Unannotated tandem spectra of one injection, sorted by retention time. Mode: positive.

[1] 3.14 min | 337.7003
# peak_mz,RelativeIntensity
89.0584,1.000
133.0862,0.718
144.0774,0.727
166.0883,0.404
188.1048,0.613
207.0551,0.531
210.1152,0.347
233.0698,0.216
240.1134,0.257
251.0785,0.252
277.0949,0.247
315.1550,0.544
321.1178,0.253
329.1840,0.291

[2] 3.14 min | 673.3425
# peak_mz,RelativeIntensity
347.1581,0.018
355.0744,0.017
406.0933,0.019
408.0208,0.022
492.9629,0.018
498.4952,0.015
522.2466,0.022
543.3657,0.022
550.3112,0.027
596.1757,0.017
602.0412,0.019
671.2802,0.023
671.3424,0.076
673.3412,1.000

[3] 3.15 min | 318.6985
# peak_mz,RelativeIntensity
80.0537,0.181
89.0585,1.000
90.0632,0.045
102.0668,0.264
111.0740,0.059
124.0797,0.266
133.0852,0.883
134.0889,0.064
146.0941,0.074
155.0985,0.273
164.1042,0.043
177.1113,0.373
199.1249,0.079
221.1368,0.082

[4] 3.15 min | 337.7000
# peak_mz,RelativeIntensity
89.0586,1.000
133.0836,0.840
144.0784,0.641
161.0629,0.240
166.0891,0.804
188.1008,0.254
189.0455,0.332
207.0519,0.287
218.0950,0.312
233.0663,0.522
251.0805,0.439
277.0978,0.605
315.1550,0.820
329.1894,0.619

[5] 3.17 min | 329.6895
# peak_mz,RelativeIntensity
89.0586,1.000
90.0644,0.211
117.0922,0.103
121.0279,0.091
133.0868,0.581
144.0746,0.700
166.0900,0.494
177.1144,0.144
186.1730,0.094
188.1027,0.489
189.1049,0.127
221.1400,0.110
283.1762,0.144
295.0984,0.108

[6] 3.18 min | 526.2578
# peak_mz,RelativeIntensity
89.0607,0.206
133.0876,0.139
165.0731,0.110
167.0042,0.116
180.1081,0.099
203.0935,0.099
297.0272,0.136
362.1901,0.101
515.2531,0.101
515.7725,0.238
516.2671,0.171
523.2691,0.264
524.2570,0.101
526.2528,1.000

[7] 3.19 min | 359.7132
# peak_mz,RelativeIntensity
89.0584,1.000
133.0850,0.674
144.0766,0.406
166.0900,0.577
177.1114,0.291
188.1030,0.512
189.0457,0.133
210.1150,0.260
232.1273,0.118
233.0695,0.196
254.1393,0.141
337.1689,0.191
351.2040,0.389
351.6976,0.195

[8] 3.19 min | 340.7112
# peak_mz,RelativeIntensity
80.0537,0.138
87.0432,0.130
89.0584,0.990
102.0665,0.127
124.0797,0.182
131.0683,0.041
133.0853,1.000
134.0880,0.063
146.0931,0.122
155.0987,0.219
175.0962,0.043
177.1115,0.321
199.1232,0.060
221.1357,0.048

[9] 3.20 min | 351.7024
# peak_mz,RelativeIntensity
89.0585,1.000
131.0664,0.038
133.0850,0.515
144.0767,0.576
166.0889,0.377
173.0793,0.049
175.0928,0.063
177.1128,0.208
188.1029,0.384
210.1158,0.100
221.1365,0.054
232.1276,0.059
283.1748,0.045
287.1455,0.047

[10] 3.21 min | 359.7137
# peak_mz,RelativeIntensity
89.0587,1.000
133.0849,0.510
144.0772,0.500
166.0910,0.417
177.1125,0.175
188.1032,0.489
207.0547,0.123
210.1150,0.222
218.0939,0.123
337.1681,0.157
337.6734,0.071
340.7152,0.080
351.2023,0.416
351.7021,0.114

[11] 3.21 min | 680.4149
# peak_mz,RelativeIntensity
87.0433,0.184
89.0581,0.617
133.0849,1.000
177.1109,0.498
221.1373,0.193
265.1616,0.097
309.1899,0.088
353.2126,0.090
397.2458,0.105
441.2639,0.076
459.2766,0.058
485.2982,0.099
503.3062,0.073
680.4131,0.475

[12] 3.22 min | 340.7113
# peak_mz,RelativeIntensity
80.0541,0.188
89.0584,1.000
102.0663,0.199
107.0699,0.067
111.0719,0.071
124.0817,0.215
131.0700,0.085
133.0858,0.919
146.0910,0.157
155.0988,0.242
164.1011,0.089
177.1123,0.364
178.1160,0.060
221.1380,0.102

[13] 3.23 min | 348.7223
# peak_mz,RelativeIntensity
87.0421,0.114
89.0588,1.000
124.0812,0.399
133.0842,0.914
146.0947,0.104
153.0857,0.112
155.0973,0.202
166.0956,0.186
177.1114,0.445
188.1012,0.112
199.1255,0.114
221.1333,0.137
340.2133,0.225
347.1842,0.109

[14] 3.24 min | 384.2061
# peak_mz,RelativeIntensity
89.0580,0.059
133.0843,0.045
144.0763,0.027
166.0918,0.050
175.0962,0.016
177.1107,0.031
188.1005,0.023
189.0444,0.011
221.1394,0.014
373.2131,0.035
373.7178,0.036
381.7001,0.025
382.2048,0.016
384.2042,1.000

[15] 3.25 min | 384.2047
# peak_mz,RelativeIntensity
89.0583,0.105
133.0851,0.073
144.0768,0.041
166.0905,0.039
167.0906,0.014
177.1115,0.024
188.1041,0.049
210.1181,0.019
232.1274,0.018
373.2167,0.034
373.7190,0.025
381.6961,0.037
382.1932,0.023
384.2047,1.000

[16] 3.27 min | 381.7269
# peak_mz,RelativeIntensity
89.0591,1.000
133.0854,0.747
144.0768,0.435
166.0898,0.465
177.1131,0.351
188.1031,0.509
210.1176,0.288
221.1406,0.068
232.1289,0.300
254.1434,0.084
276.1530,0.088
362.7230,0.074
373.2143,0.718
373.7137,0.127

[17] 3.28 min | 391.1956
# peak_mz,RelativeIntensity
89.0579,0.265
103.0331,0.073
124.0815,0.056
133.0864,0.169
144.0773,0.073
151.0673,0.053
177.1116,0.099
181.0649,0.099
188.1022,0.061
204.0665,0.080
210.1119,0.078
344.2257,0.073
389.1763,0.069
391.1923,1.000

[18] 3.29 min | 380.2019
# peak_mz,RelativeIntensity
80.0503,0.148
89.0580,1.000
133.0857,0.622
134.0927,0.127
144.0750,0.526
166.0906,0.711
175.0972,0.181
177.1089,0.150
188.1031,0.314
210.1168,0.392
217.1046,0.131
233.0638,0.188
251.0824,0.141
373.2189,0.559

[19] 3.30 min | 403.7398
# peak_mz,RelativeIntensity
89.0599,1.000
133.0852,0.894
144.0770,0.350
166.0905,0.720
177.1120,0.906
188.1043,0.530
210.1148,0.466
221.1351,0.151
232.1331,0.154
254.1428,0.319
384.2351,0.161
393.2446,0.125
395.2285,0.577
395.7325,0.332

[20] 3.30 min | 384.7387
# peak_mz,RelativeIntensity
80.0544,0.145
87.0411,0.126
89.0588,0.863
102.0666,0.181
124.0800,0.312
131.0718,0.069
133.0854,1.000
146.0947,0.052
155.0984,0.346
177.1114,0.510
199.1275,0.199
221.1359,0.115
239.1440,0.063
265.1689,0.055

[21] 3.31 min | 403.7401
# peak_mz,RelativeIntensity
89.0592,1.000
133.0844,0.809
134.0879,0.105
144.0765,0.259
166.0896,0.607
177.1118,0.287
188.1026,0.603
210.1143,0.296
221.1338,0.150
232.1288,0.317
254.1414,0.130
384.2318,0.204
395.2273,0.657
395.7263,0.283

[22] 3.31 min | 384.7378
# peak_mz,RelativeIntensity
80.0536,0.066
87.0427,0.122
89.0585,0.845
90.0640,0.068
102.0665,0.202
124.0801,0.166
131.0712,0.070
133.0857,1.000
146.0926,0.142
155.0996,0.330
164.1022,0.080
177.1122,0.451
199.1253,0.111
221.1370,0.107

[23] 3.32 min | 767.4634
# peak_mz,RelativeIntensity
87.0426,0.199
89.0583,0.387
133.0862,0.472
134.0903,0.100
177.1130,0.487
322.0302,0.109
327.2030,0.120
353.2205,0.106
397.2405,0.114
421.2874,0.109
529.3141,0.129
706.0414,0.126
736.7688,0.106
767.4719,1.000

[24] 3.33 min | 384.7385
# peak_mz,RelativeIntensity
80.0541,0.096
87.0429,0.109
89.0584,1.000
102.0669,0.184
111.0719,0.073
117.0869,0.056
124.0797,0.250
133.0852,0.878
146.0924,0.059
155.0993,0.450
156.1015,0.048
177.1131,0.394
199.1237,0.073
221.1357,0.135

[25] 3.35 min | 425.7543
# peak_mz,RelativeIntensity
89.0589,0.826
133.0852,0.844
144.0766,0.434
166.0896,0.444
177.1114,0.287
188.1043,0.289
199.1232,0.242
210.1162,0.261
221.1413,0.204
254.1434,0.220
403.2096,0.168
406.2488,0.178
406.7526,0.176
417.2388,1.000

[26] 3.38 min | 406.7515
# peak_mz,RelativeIntensity
80.0535,0.082
87.0424,0.122
89.0590,0.878
102.0665,0.167
124.0802,0.171
133.0854,1.000
134.0888,0.099
146.0932,0.073
147.0958,0.053
155.0967,0.186
168.1077,0.079
177.1113,0.454
199.1246,0.078
221.1406,0.167

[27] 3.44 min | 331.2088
# peak_mz,RelativeIntensity
89.0593,0.032
155.0261,0.025
186.9158,0.030
197.1523,0.018
227.2066,0.036
228.9131,0.026
236.0619,0.033
237.1885,0.021
266.0096,0.023
271.0878,0.023
290.1103,0.017
329.1295,0.020
329.1944,0.162
331.2078,1.000

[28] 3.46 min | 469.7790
# peak_mz,RelativeIntensity
89.0589,1.000
133.0851,0.934
144.0765,0.279
166.0890,0.261
177.1123,0.430
188.1026,0.576
210.1164,0.503
221.1376,0.332
232.1304,0.279
254.1403,0.334
458.7880,0.365
461.2663,0.762
461.7664,0.161
462.2641,0.159

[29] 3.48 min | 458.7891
# peak_mz,RelativeIntensity
89.0588,1.000
102.0686,0.190
107.0688,0.113
124.0807,0.096
133.0842,0.353
155.0962,0.188
166.0933,0.096
177.1099,0.616
188.1023,0.125
199.1255,0.120
221.1403,0.331
265.1605,0.147
276.1567,0.133
457.2383,0.290

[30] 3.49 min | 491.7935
# peak_mz,RelativeIntensity
89.0573,0.720
133.0871,1.000
134.0907,0.174
144.0797,0.244
166.0897,0.302
177.1110,0.612
188.1035,0.366
232.1257,0.252
254.1438,0.406
276.1608,0.162
480.8020,0.214
483.2809,0.846
483.7843,0.364
491.7962,0.332

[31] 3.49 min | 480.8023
# peak_mz,RelativeIntensity
89.0594,0.951
102.0690,0.139
133.0848,1.000
144.0781,0.160
155.1037,0.110
166.0927,0.279
177.1133,0.452
188.1007,0.218
199.1213,0.130
221.1388,0.206
265.1651,0.202
283.1762,0.102
298.1671,0.146
479.2540,0.475

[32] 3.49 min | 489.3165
# peak_mz,RelativeIntensity
89.0584,1.000
133.0853,0.934
166.0866,0.303
177.1127,0.444
188.1047,0.357
210.1115,0.249
221.1398,0.270
232.1278,0.354
254.1447,0.285
265.1638,0.342
483.2805,0.648
483.7899,0.393
487.2601,0.727
487.7578,0.417

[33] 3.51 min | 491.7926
# peak_mz,RelativeIntensity
89.0579,0.987
133.0849,1.000
144.0760,0.230
166.0897,0.299
177.1102,0.580
188.1026,0.471
210.1150,0.172
232.1300,0.319
276.1559,0.316
472.2870,0.203
475.2272,0.160
480.8068,0.185
483.2775,0.789
483.7812,0.308

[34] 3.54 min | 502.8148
# peak_mz,RelativeIntensity
87.0422,0.115
89.0594,0.945
133.0853,1.000
144.0765,0.162
166.0886,0.202
177.1105,0.578
188.1043,0.320
199.1239,0.163
210.1160,0.303
221.1350,0.322
243.1477,0.197
254.1432,0.107
265.1612,0.165
501.2594,0.437

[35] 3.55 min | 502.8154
# peak_mz,RelativeIntensity
89.0593,0.821
90.0619,0.152
133.0849,1.000
146.0909,0.206
155.0989,0.208
175.0975,0.160
177.1114,0.550
188.1063,0.121
199.1247,0.362
210.1181,0.217
221.1392,0.446
265.1602,0.252
494.2985,0.248
501.2615,0.675

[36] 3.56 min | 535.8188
# peak_mz,RelativeIntensity
89.0583,0.806
133.0855,1.000
144.0787,0.209
177.1107,0.330
188.1041,0.224
210.1165,0.285
221.1398,0.186
232.1312,0.359
276.1550,0.173
298.1619,0.171
525.3229,0.393
527.3055,0.397
527.8070,0.209
535.8138,0.484

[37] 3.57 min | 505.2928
# peak_mz,RelativeIntensity
87.0414,0.117
89.0582,0.806
102.0745,0.097
133.0860,1.000
144.0765,0.309
155.0960,0.102
166.0887,0.224
177.1154,0.560
188.1037,0.325
210.1214,0.138
221.1375,0.262
232.1233,0.214
243.1470,0.244
494.2988,0.149

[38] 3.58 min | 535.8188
# peak_mz,RelativeIntensity
89.0585,0.717
133.0848,1.000
166.0887,0.347
177.1109,0.513
188.1019,0.235
221.1382,0.178
232.1284,0.290
254.1446,0.283
276.1565,0.189
524.8361,0.185
525.3364,0.190
527.3047,0.671
527.8073,0.525
535.8155,0.568

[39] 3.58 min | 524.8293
# peak_mz,RelativeIntensity
89.0582,0.993
133.0843,1.000
134.0900,0.125
155.0989,0.171
166.0895,0.437
177.1110,0.608
188.1002,0.384
199.1268,0.120
210.1152,0.214
221.1378,0.511
232.1277,0.140
243.1565,0.232
353.2114,0.147
523.2678,0.317

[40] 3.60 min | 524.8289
# peak_mz,RelativeIntensity
87.0395,0.147
89.0580,0.577
103.0760,0.086
133.0852,1.000
155.1001,0.102
166.0878,0.236
177.1123,0.578
188.1046,0.079
199.1284,0.172
221.1380,0.371
232.1257,0.118
243.1489,0.213
516.3168,0.118
523.2693,0.343

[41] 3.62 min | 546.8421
# peak_mz,RelativeIntensity
87.0411,0.113
89.0588,0.898
124.0800,0.137
133.0845,1.000
155.0981,0.126
175.0984,0.096
177.1102,0.552
178.1197,0.099
199.1232,0.153
210.1145,0.132
243.1501,0.100
353.2107,0.110
538.3271,0.145
545.2866,0.495

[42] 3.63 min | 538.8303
# peak_mz,RelativeIntensity
89.0584,0.521
102.0680,0.111
124.0797,0.110
133.0846,1.000
146.0929,0.118
155.0988,0.279
164.1024,0.089
168.1042,0.083
177.1107,0.540
199.1259,0.158
221.1375,0.227
243.1500,0.196
265.1671,0.127
441.2640,0.084

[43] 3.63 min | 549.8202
# peak_mz,RelativeIntensity
89.0572,1.000
133.0845,0.923
166.0905,0.262
177.1130,0.857
178.1120,0.154
188.1011,0.113
199.1270,0.190
210.1171,0.278
221.1350,0.185
232.1299,0.201
239.1499,0.101
254.1406,0.250
265.1659,0.142
503.3161,0.134

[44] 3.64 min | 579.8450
# peak_mz,RelativeIntensity
89.0597,0.457
133.0853,0.605
177.1115,0.169
188.1026,0.182
232.1319,0.215
254.1436,0.290
568.8541,0.156
569.3564,0.335
569.8543,0.155
571.3334,0.508
571.8378,0.303
572.3404,0.161
577.3715,0.225
579.8411,1.000

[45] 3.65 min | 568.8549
# peak_mz,RelativeIntensity
87.0451,0.135
89.0595,1.000
133.0849,0.740
142.0959,0.121
144.0741,0.121
166.0894,0.233
175.0983,0.132
177.1133,0.611
188.1009,0.230
210.1179,0.127
221.1382,0.205
254.1436,0.154
309.1872,0.123
567.2992,0.408

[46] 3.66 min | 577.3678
# peak_mz,RelativeIntensity
89.0584,0.537
133.0851,1.000
144.0783,0.221
177.1114,0.442
210.1143,0.269
221.1361,0.141
254.1415,0.252
276.1556,0.242
560.3467,0.149
568.8472,0.436
569.3505,0.153
569.8447,0.138
571.3335,0.393
575.3054,0.231

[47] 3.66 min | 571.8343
# peak_mz,RelativeIntensity
87.0393,0.117
89.0594,0.786
133.0847,1.000
144.0766,0.154
166.0883,0.325
177.1116,0.744
188.1021,0.239
199.1275,0.165
221.1378,0.343
222.1425,0.110
232.1352,0.148
265.1640,0.135
298.1700,0.143
309.1894,0.108

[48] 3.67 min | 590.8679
# peak_mz,RelativeIntensity
87.0417,0.159
89.0582,0.780
102.0670,0.221
131.0687,0.102
133.0864,1.000
144.0762,0.269
177.1129,0.308
188.1034,0.161
221.1375,0.094
243.1512,0.092
265.1631,0.113
274.1790,0.102
419.2324,0.115
589.3173,0.581

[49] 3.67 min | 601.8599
# peak_mz,RelativeIntensity
89.0587,0.763
133.0853,1.000
144.0753,0.218
177.1124,0.423
188.1039,0.132
221.1363,0.200
590.8640,0.362
591.3706,0.383
593.3483,0.894
593.8470,0.395
594.3474,0.287
599.3778,0.430
599.8843,0.277
601.8629,0.912

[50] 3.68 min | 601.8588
# peak_mz,RelativeIntensity
89.0582,0.734
133.0857,0.954
144.0774,0.163
166.0898,0.188
177.1117,0.466
188.1020,0.146
590.8657,0.317
591.3716,0.266
593.3448,0.588
593.8517,0.298
594.3502,0.141
599.3792,0.136
599.8908,0.150
601.8588,1.000

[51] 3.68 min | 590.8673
# peak_mz,RelativeIntensity
80.0534,0.171
89.0588,0.835
103.0374,0.170
133.0858,1.000
134.0909,0.138
166.0887,0.332
177.1114,0.654
199.1259,0.142
210.1133,0.133
232.1294,0.149
243.1444,0.277
525.2853,0.131
589.3152,0.503
590.8602,0.137

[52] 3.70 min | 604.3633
# peak_mz,RelativeIntensity
87.0426,0.146
89.0589,0.926
133.0847,1.000
166.0905,0.168
177.1120,0.888
199.1246,0.161
221.1363,0.375
243.1548,0.198
265.1649,0.310
593.3475,0.186
593.8448,0.204
601.8529,0.441
602.3594,0.535
602.8609,0.201

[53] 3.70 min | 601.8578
# peak_mz,RelativeIntensity
87.0475,0.124
89.0584,1.000
102.0680,0.106
133.0854,0.641
144.0771,0.100
166.0909,0.132
177.1113,0.260
199.1209,0.106
221.1343,0.102
265.1677,0.151
593.3438,0.216
593.8552,0.107
599.8832,0.112
601.8610,0.348

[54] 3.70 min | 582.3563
# peak_mz,RelativeIntensity
80.0544,0.280
87.0427,0.324
89.0590,0.422
102.0667,0.269
133.0855,1.000
155.0999,0.113
159.0988,0.140
177.1107,0.629
178.1134,0.162
186.1226,0.111
199.1239,0.227
221.1357,0.218
265.1709,0.258
353.2141,0.116

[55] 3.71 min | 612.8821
# peak_mz,RelativeIntensity
89.0590,0.742
117.0894,0.165
133.0854,1.000
144.0748,0.231
166.0889,0.219
177.1116,0.647
199.1247,0.177
221.1381,0.373
243.1526,0.169
254.1439,0.300
344.1728,0.146
468.2441,0.198
611.3317,0.560
612.8746,0.256

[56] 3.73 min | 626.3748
# peak_mz,RelativeIntensity
89.0583,0.111
133.0855,0.186
177.1121,0.119
199.1255,0.048
221.1401,0.075
243.1543,0.055
541.0004,0.053
615.3602,0.052
615.8645,0.059
622.0307,0.058
623.0322,1.000
623.8707,0.130
624.0312,0.356
624.3768,0.096

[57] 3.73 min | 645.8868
# peak_mz,RelativeIntensity
89.0576,0.308
133.0854,0.604
177.1101,0.533
210.1141,0.124
232.1287,0.241
463.2637,0.130
634.8998,0.404
635.3853,0.105
637.3701,0.592
637.8828,0.272
638.3815,0.136
643.4158,0.284
644.0149,0.361
645.8806,1.000

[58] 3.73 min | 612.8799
# peak_mz,RelativeIntensity
89.0573,0.742
103.0366,0.255
133.0853,1.000
177.1144,0.824
180.1011,0.229
221.1418,0.405
239.1474,0.278
265.1602,0.229
329.1438,0.239
343.1652,0.340
344.1721,0.301
468.2537,0.242
593.3282,0.281
611.3428,0.604

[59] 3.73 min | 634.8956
# peak_mz,RelativeIntensity
89.0587,1.000
124.0816,0.122
131.0696,0.135
133.0848,0.964
134.0884,0.125
155.0957,0.141
177.1105,0.372
210.1150,0.108
221.1357,0.233
230.1550,0.129
276.1559,0.133
397.2486,0.151
633.3436,0.703
634.9002,0.207

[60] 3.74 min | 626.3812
# peak_mz,RelativeIntensity
89.0582,0.125
133.0853,0.183
155.1005,0.049
177.1118,0.140
199.1251,0.068
221.1382,0.088
243.1567,0.036
265.1615,0.040
615.3657,0.034
622.0233,0.038
623.0309,1.000
623.8680,0.035
624.0323,0.312
624.3711,0.050

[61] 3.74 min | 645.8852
# peak_mz,RelativeIntensity
89.0585,0.573
133.0856,1.000
177.1120,0.529
221.1374,0.245
232.1302,0.214
254.1423,0.214
634.8914,0.267
635.3865,0.225
637.3719,0.315
637.8746,0.418
643.4034,0.368
643.9130,0.264
644.0117,0.313
645.8849,1.000

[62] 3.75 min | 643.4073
# peak_mz,RelativeIntensity
89.0579,0.643
113.0565,0.198
133.0870,1.000
177.1098,0.310
296.2019,0.194
480.8083,0.179
602.0152,0.349
634.8867,0.611
635.3940,0.365
635.8996,0.322
637.3720,0.944
640.8289,0.234
641.3168,0.266
643.4062,0.968

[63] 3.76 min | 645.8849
# peak_mz,RelativeIntensity
89.0587,0.905
133.0848,1.000
177.1126,0.608
221.1368,0.405
265.1632,0.131
309.1960,0.138
634.8992,0.314
635.4003,0.152
637.3707,0.326
637.8723,0.201
643.4135,0.389
643.9131,0.206
644.0230,0.276
645.8913,0.373

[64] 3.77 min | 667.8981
# peak_mz,RelativeIntensity
89.0576,0.333
133.0849,0.565
177.1123,0.382
210.1207,0.187
221.1364,0.174
651.3112,0.090
656.9139,0.208
657.4086,0.231
657.9075,0.168
659.3884,0.323
659.8959,0.187
665.4236,0.528
665.9263,0.276
667.8963,1.000

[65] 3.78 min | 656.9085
# peak_mz,RelativeIntensity
89.0592,0.819
131.0724,0.283
133.0858,0.837
177.1104,1.000
180.1018,0.155
208.1405,0.222
210.1156,0.289
221.1403,0.464
222.1435,0.198
254.1491,0.248
265.1643,0.166
298.1735,0.149
655.3557,0.580
656.9164,0.201

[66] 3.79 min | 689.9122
# peak_mz,RelativeIntensity
89.0571,0.605
133.0860,0.753
166.0862,0.146
177.1149,0.313
210.1170,0.142
221.1400,0.178
678.9097,0.155
679.4219,0.171
681.3979,0.290
681.8969,0.199
682.3938,0.142
687.4395,0.767
687.9371,0.445
689.9144,1.000

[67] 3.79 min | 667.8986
# peak_mz,RelativeIntensity
89.0585,1.000
133.0855,0.875
177.1122,0.649
188.1027,0.165
199.1252,0.239
221.1355,0.620
232.1271,0.202
243.1514,0.537
254.1456,0.160
317.7050,0.149
659.3911,0.282
659.8884,0.192
665.9332,0.210
667.8921,0.623

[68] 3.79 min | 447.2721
# peak_mz,RelativeIntensity
80.0553,0.147
89.0589,1.000
102.0672,0.312
124.0798,0.276
133.0846,0.854
146.0930,0.250
155.1000,0.206
166.0920,0.115
177.1106,0.331
188.1047,0.073
199.1263,0.087
221.1349,0.075
275.1122,0.089
445.2006,0.365

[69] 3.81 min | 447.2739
# peak_mz,RelativeIntensity
80.0547,0.192
87.0411,0.197
89.0585,0.465
102.0660,0.159
124.0809,0.256
133.0858,0.585
134.0867,0.091
155.1017,0.119
164.1037,0.077
168.1054,0.087
177.1133,0.298
221.1371,0.109
239.1455,0.087
445.2061,1.000

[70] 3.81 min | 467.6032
# peak_mz,RelativeIntensity
80.0525,0.153
87.0433,0.415
89.0578,0.659
133.0849,1.000
144.0752,0.316
166.0883,0.136
168.1037,0.158
177.1143,0.403
188.1041,0.313
199.1272,0.230
210.1151,0.136
215.1234,0.444
232.1310,0.173
303.1863,0.126

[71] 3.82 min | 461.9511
# peak_mz,RelativeIntensity
80.0543,0.065
89.0591,0.801
90.0609,0.080
102.0676,0.203
124.0804,0.276
131.0683,0.118
133.0855,1.000
144.0772,0.071
146.0934,0.160
155.0987,0.130
168.1056,0.098
177.1122,0.514
199.1233,0.181
386.2130,0.054

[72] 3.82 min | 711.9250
# peak_mz,RelativeIntensity
89.0579,0.965
133.0840,0.435
144.0776,0.385
177.1138,0.467
221.1376,0.205
250.1092,0.142
507.2918,0.161
700.9384,0.309
701.4456,0.265
703.4091,0.442
703.9202,0.145
709.4544,0.874
709.9380,0.322
711.9248,1.000

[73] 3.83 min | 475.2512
# peak_mz,RelativeIntensity
87.0435,0.072
89.0583,0.206
102.0668,0.084
133.0843,0.362
144.0773,0.067
155.0981,0.083
166.0896,0.065
168.1046,0.055
175.0959,0.056
177.1127,0.175
188.1048,0.070
199.1267,0.065
221.1411,0.080
475.2505,1.000

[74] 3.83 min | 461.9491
# peak_mz,RelativeIntensity
80.0545,0.091
89.0592,0.436
102.0673,0.212
111.0726,0.088
124.0793,0.129
133.0852,1.000
149.1376,0.076
155.0982,0.260
164.1010,0.096
168.1116,0.097
177.1121,0.499
199.1225,0.079
210.1182,0.082
221.1370,0.226

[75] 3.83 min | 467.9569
# peak_mz,RelativeIntensity
87.0417,0.225
89.0601,0.756
102.0681,0.199
124.0802,0.163
133.0840,0.888
144.0769,0.177
146.0923,0.317
155.1032,0.452
168.1107,0.163
177.1092,0.410
215.1267,1.000
232.1272,0.194
435.2639,0.222
453.2815,0.155

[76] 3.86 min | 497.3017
# peak_mz,RelativeIntensity
89.0584,0.938
102.0674,0.308
133.0854,1.000
144.0760,0.248
166.0877,0.235
177.1123,0.358
188.1041,0.257
199.1266,0.292
210.1197,0.222
215.1277,0.633
221.1381,0.363
232.1300,0.323
461.2581,0.479
479.2630,0.620

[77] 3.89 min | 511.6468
# peak_mz,RelativeIntensity
87.0424,0.231
89.0585,1.000
102.0668,0.161
133.0850,0.477
155.0977,0.174
166.0882,0.213
177.1100,0.436
188.1061,0.303
199.1191,0.241
215.1287,0.994
221.1372,0.331
265.1597,0.168
479.2832,0.301
497.2899,0.168

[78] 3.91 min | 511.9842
# peak_mz,RelativeIntensity
89.0598,0.472
102.0667,0.219
124.0799,0.313
133.0848,1.000
144.0749,0.256
166.0905,0.340
177.1104,0.303
188.0997,0.202
210.1135,0.096
215.1273,0.674
216.1300,0.223
221.1385,0.172
347.2000,0.091
349.1905,0.098

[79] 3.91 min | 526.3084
# peak_mz,RelativeIntensity
89.0576,0.785
122.0634,0.225
133.0853,1.000
144.0771,0.322
146.0949,0.624
166.0887,0.611
177.1095,0.990
188.1027,0.733
199.1273,0.611
215.1274,0.296
221.1348,0.402
232.1288,0.328
254.1388,0.280
518.6260,0.222

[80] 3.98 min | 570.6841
# peak_mz,RelativeIntensity
80.0527,0.131
89.0588,0.930
133.0858,1.000
144.0767,0.123
155.0989,0.235
177.1120,0.652
188.0957,0.119
199.1247,0.268
210.1149,0.137
215.1279,0.256
221.1397,0.286
232.1305,0.131
279.8212,0.125
353.1978,0.127

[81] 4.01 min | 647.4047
# peak_mz,RelativeIntensity
89.0581,0.078
125.0967,0.037
133.0872,0.069
177.1155,0.047
198.1214,0.050
215.1267,1.000
216.1325,0.130
259.1498,0.165
303.1792,0.179
347.2106,0.064
611.3645,0.057
629.3702,0.124
630.3927,0.036
647.3975,0.181

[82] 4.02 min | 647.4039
# peak_mz,RelativeIntensity
125.0940,0.044
133.0858,0.051
215.1263,1.000
216.1326,0.078
259.1532,0.210
260.1574,0.072
303.1775,0.178
347.2119,0.082
463.2548,0.041
479.2888,0.045
611.3635,0.099
629.3782,0.099
630.3806,0.045
647.4043,0.295

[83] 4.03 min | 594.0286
# peak_mz,RelativeIntensity
89.0579,0.582
102.0683,0.167
124.0792,0.222
133.0849,1.000
155.0948,0.292
166.0951,0.126
177.1121,0.675
178.1168,0.143
199.1230,0.205
199.2363,0.187
221.1387,0.743
265.1708,0.126
442.2282,0.117
466.2302,0.155

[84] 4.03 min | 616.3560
# peak_mz,RelativeIntensity
89.0578,1.000
133.0832,0.962
177.1134,0.576
212.9143,0.529
215.1257,0.454
246.9225,0.681
247.9324,0.513
269.9366,0.403
287.9491,0.643
289.9398,0.576
393.9726,0.580
413.9749,0.538
540.0054,0.815
614.3506,0.504

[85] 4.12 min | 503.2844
# peak_mz,RelativeIntensity
75.0559,0.070
87.0406,0.123
89.0578,0.200
102.0670,0.168
124.0796,0.089
133.0813,0.125
146.0944,0.177
155.0998,0.130
177.1135,0.186
243.1641,0.125
345.1447,0.221
450.2495,0.077
478.9705,0.072
503.2858,1.000

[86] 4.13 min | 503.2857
# peak_mz,RelativeIntensity
89.0567,0.062
102.0658,0.069
133.0834,0.248
147.0911,0.060
155.1035,0.076
177.1093,0.140
196.0897,0.087
199.1284,0.158
318.1248,0.065
345.1356,0.062
366.0488,0.060
422.0891,0.067
501.2491,0.065
503.2803,1.000

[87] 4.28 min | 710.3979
# peak_mz,RelativeIntensity
135.0840,0.854
175.0754,0.708
213.0587,0.976
278.0133,0.781
279.1697,0.732
293.1160,0.683
407.1423,0.805
414.2351,0.708
500.8170,0.757
589.3055,1.000
616.7908,0.781
622.0278,1.000
626.3942,0.659
689.3537,0.659

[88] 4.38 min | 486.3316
# peak_mz,RelativeIntensity
81.0473,0.096
89.0583,0.154
125.0957,0.113
133.0839,0.204
143.1066,1.000
144.0910,0.096
191.0129,0.083
269.2104,0.074
299.2303,0.080
325.1866,0.083
444.2471,0.083
469.3057,0.292
484.3792,0.130
486.3250,0.377

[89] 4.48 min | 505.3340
# peak_mz,RelativeIntensity
98.0961,0.014
121.0630,0.014
175.0951,0.012
186.0613,0.014
221.1291,0.013
244.0138,0.014
265.1664,0.013
287.2031,0.013
377.1635,0.018
461.1479,0.013
472.2620,0.013
479.9141,0.018
503.5516,0.016
505.3349,1.000

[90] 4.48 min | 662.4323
# peak_mz,RelativeIntensity
133.0846,0.290
143.1056,1.000
144.1075,0.149
176.1028,0.065
177.1144,0.090
242.1698,0.067
284.2162,0.071
349.9516,0.073
475.3074,0.082
546.1848,0.071
555.0490,0.084
645.4133,0.071
660.3722,0.110
662.4363,0.855

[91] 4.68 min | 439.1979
# peak_mz,RelativeIntensity
116.0654,0.078
125.0948,0.116
171.0059,0.080
198.0684,0.091
209.0913,0.089
247.0036,0.086
252.1188,0.144
259.1279,0.111
320.1650,0.091
379.1699,0.108
380.1882,0.097
401.1716,0.080
417.1013,0.080
439.1928,1.000

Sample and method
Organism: Homo sapiens
MS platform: maXis
Study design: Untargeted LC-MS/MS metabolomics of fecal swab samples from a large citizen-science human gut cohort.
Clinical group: healthy
Material: feces
Extract: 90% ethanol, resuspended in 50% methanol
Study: AmericanGut3K dataset
Repository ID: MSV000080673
